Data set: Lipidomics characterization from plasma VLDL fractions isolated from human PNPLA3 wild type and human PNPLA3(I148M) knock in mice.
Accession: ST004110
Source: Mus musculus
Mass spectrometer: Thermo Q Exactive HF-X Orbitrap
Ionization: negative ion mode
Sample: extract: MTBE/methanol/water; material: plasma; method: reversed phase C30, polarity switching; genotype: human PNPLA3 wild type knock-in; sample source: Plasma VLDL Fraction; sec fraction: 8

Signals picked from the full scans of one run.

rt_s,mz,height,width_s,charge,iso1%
516,455.151,5.1e4,5,-,-
517,244.114,9.0e4,48,-,-
517,460.892,5.5e4,19,-,-
518,311.169,8.1e4,44,-,-
518,376.068,6.2e4,5,-,-
519,267.068,6.6e4,18,-,-
520,250.980,9.0e4,66,-,-
520,458.895,7.0e4,7,-,-
521,236.930,1.4e5,6,-,-
521,243.060,8.4e4,51,-,-
521,621.867,4.1e4,7,-,-
522,227.028,5.6e4,13,-,-
524,486.952,4.7e4,12,-,-
524,212.965,8.6e4,20,-,-
524,514.922,6.7e4,10,-,-
524,231.048,6.4e4,12,-,-
524,467.948,5.5e4,7,-,-
525,224.932,1.2e5,8,-,-
525,838.949,8.7e4,9,-,-
526,576.882,4.8e4,4,-,-
527,472.936,8.5e4,55,-,-
527,299.098,6.9e4,7,-,-
527,634.881,5.9e4,7,-,-
527,542.854,5.3e4,6,-,-
528,638.813,5.6e4,14,-,-
529,353.955,6.5e4,12,-,-
531,224.935,1.3e5,11,-,-
531,230.041,7.8e4,85,-,-
532,304.914,7.4e4,17,-,-
532,588.836,4.8e4,5,-,-
533,582.882,6.5e4,23,-,-
533,602.853,6.2e4,12,-,-
534,367.135,7.0e4,23,-,-
534,384.948,6.6e4,27,-,-
534,301.527,6.0e4,22,-,-
535,224.934,1.4e5,28,-,-
535,514.922,6.4e4,5,-,-
536,210.884,1.1e5,13,-,-
536,506.872,6.0e4,10,-,-
536,294.954,5.9e4,10,-,-
537,642.806,6.8e4,10,-,-
537,280.090,6.5e4,17,-,-
537,343.124,6.5e4,21,-,-
538,249.964,1.1e5,8,-,-
538,466.945,7.8e4,28,-,-
539,393.943,7.0e4,6,-,-
539,346.860,5.7e4,10,-,-
540,212.882,9.7e4,8,-,-
540,376.068,6.9e4,13,-,-
540,634.881,6.4e4,8,-,-
541,243.060,7.8e4,87,-,-
542,735.582,7.2e4,8,-,-
543,311.169,1.0e5,14,-,-
543,285.909,7.7e4,9,-,-
543,245.989,7.2e4,12,-,-
543,552.943,6.6e4,7,-,-
544,838.948,6.8e4,16,-,-
545,267.068,7.7e4,9,-,-
546,624.859,9.1e4,18,-,-
546,353.955,7.6e4,23,-,-
547,486.952,5.4e4,8,-,-
547,325.184,6.6e4,7,-,-
547,534.931,5.4e4,21,-,-
548,249.116,9.1e4,10,-,-
548,616.870,7.5e4,13,-,-
548,262.990,6.9e4,60,-,-
548,357.064,4.7e4,4,-,-
548,287.070,3.9e4,9,-,-
550,249.010,1.3e5,8,-,-
550,482.957,9.6e4,49,-,-
550,229.050,9.5e4,14,-,-
550,582.909,8.2e4,25,-,-
550,330.112,5.3e4,4,-,-
551,299.098,7.4e4,5,-,-
551,514.921,5.3e4,15,-,-
552,249.214,9.9e4,26,-,-
552,372.114,9.7e4,20,-,-
554,251.092,1.2e5,148,-,-
554,486.952,4.5e4,6,-,-
555,242.176,9.2e4,65,-,-
555,550.945,8.1e4,18,-,-
555,602.854,7.9e4,7,-,-
556,642.807,7.0e4,14,-,-
556,582.882,6.6e4,9,-,-
556,658.820,6.1e4,12,-,-
556,372.901,4.2e4,5,-,-
557,294.954,8.6e4,13,-,-
557,249.964,7.5e4,10,-,-
557,634.881,6.4e4,13,-,-
558,346.997,7.3e4,21,-,-
558,371.901,5.4e4,15,-,-
559,267.068,7.3e4,7,-,-
559,231.048,4.2e4,13,-,-
560,248.932,9.8e4,11,-,-
560,838.948,6.8e4,12,-,-
561,552.942,9.9e4,29,-,-
561,582.909,9.5e4,16,-,-
561,301.525,6.9e4,12,-,-
562,248.895,1.6e5,6,-,-
562,248.937,1.4e5,8,-,-
562,208.072,8.7e4,35,-,-
562,610.842,7.8e4,8,-,-
562,285.909,5.8e4,6,-,-
562,439.889,4.9e4,7,-,-
563,325.184,7.8e4,21,-,-
563,590.898,7.0e4,11,-,-
563,330.112,6.7e4,18,-,-
563,300.081,4.8e4,7,-,-
565,304.914,5.8e4,21,-,-
566,415.925,6.6e4,5,-,-
566,556.870,6.1e4,10,-,-
566,540.924,5.7e4,16,-,-
567,343.124,7.3e4,37,-,-
568,642.807,6.6e4,4,-,-
568,396.891,4.4e4,6,-,-
569,247.795,8.8e4,52,-,-
570,250.160,9.1e4,52,-,-
570,267.068,7.1e4,6,-,-
570,362.941,5.6e4,14,-,-
571,726.646,9.5e4,43,-,-
571,616.870,7.1e4,21,-,-
571,249.964,6.1e4,8,-,-
573,640.810,8.4e4,68,-,-
574,550.880,1.1e5,34,-,-
574,424.888,7.0e4,6,-,-
574,303.914,5.8e4,4,-,-
575,624.859,7.5e4,32,-,-
575,245.989,7.1e4,7,-,-
575,602.853,6.7e4,8,-,-
578,248.937,1.1e5,10,-,-
578,346.997,7.2e4,13,-,-
578,466.945,6.8e4,20,-,-
578,573.891,5.8e4,9,-,-
579,219.098,6.3e4,12,-,-
579,376.068,6.3e4,4,-,-
580,393.943,7.7e4,4,-,-
580,756.945,6.2e4,6,-,-
580,384.948,5.8e4,7,-,-
581,249.964,7.5e4,4,-,-
581,231.048,6.5e4,8,-,-
582,735.582,5.4e4,7,-,-
583,610.842,8.8e4,16,-,-
583,301.525,6.0e4,8,-,-
583,642.807,4.6e4,5,-,-
584,249.010,1.2e5,10,-,-
584,249.214,8.1e4,9,-,-
584,304.914,6.7e4,10,-,-
584,582.909,6.6e4,13,-,-
585,248.730,1.2e5,46,-,-
586,200.919,5.0e4,5,-,-
586,582.882,6.9e4,18,-,-
587,550.881,1.0e5,6,-,-
587,248.827,9.5e4,19,-,-
587,299.098,8.5e4,59,-,-
587,253.144,7.2e4,5,-,-
587,372.127,5.7e4,12,-,-
588,236.930,1.1e5,21,-,-
588,219.098,7.5e4,7,-,-
588,756.945,5.9e4,7,-,-
589,616.871,5.6e4,5,-,-
590,224.930,9.9e4,7,-,-
590,210.884,9.8e4,6,-,-
590,484.955,9.0e4,54,-,-
591,514.894,1.2e5,9,-,-
591,399.960,7.5e4,13,-,-
591,325.184,6.5e4,15,-,-
593,424.889,8.0e4,7,-,-
593,658.819,5.5e4,7,-,-
594,384.949,7.3e4,16,-,-
594,304.914,6.9e4,4,-,-
595,280.090,7.8e4,9,-,-
595,726.646,6.8e4,9,-,-
595,237.076,6.8e4,24,-,-
597,249.117,1.0e5,24,-,-
597,514.921,5.3e4,10,-,-
597,582.909,5.2e4,5,-,-
597,212.965,4.9e4,12,-,-
598,652.829,6.5e4,5,-,-
599,540.858,7.9e4,47,-,-
600,472.936,7.4e4,26,-,-
600,230.041,6.3e4,11,-,-
600,467.948,5.5e4,10,-,-
602,458.895,6.4e4,13,-,-
603,353.955,9.4e4,71,-,-
603,208.073,8.6e4,8,-,-
603,443.151,7.4e4,20,-,-
603,762.601,7.0e4,8,-,-
603,287.069,5.5e4,7,-,-
603,346.997,9.7e4,24,-,-
603,550.880,6.5e4,15,-,-
606,250.160,8.7e4,11,-,-
606,262.990,8.6e4,24,-,-
607,249.120,8.8e4,6,-,-
607,247.795,7.1e4,8,-,-
608,224.934,1.4e5,21,-,-
608,227.028,5.4e4,7,-,-
609,212.987,6.7e4,6,-,-
610,248.937,1.5e5,19,-,-
611,248.829,9.7e4,11,-,-
611,249.964,7.3e4,4,-,-
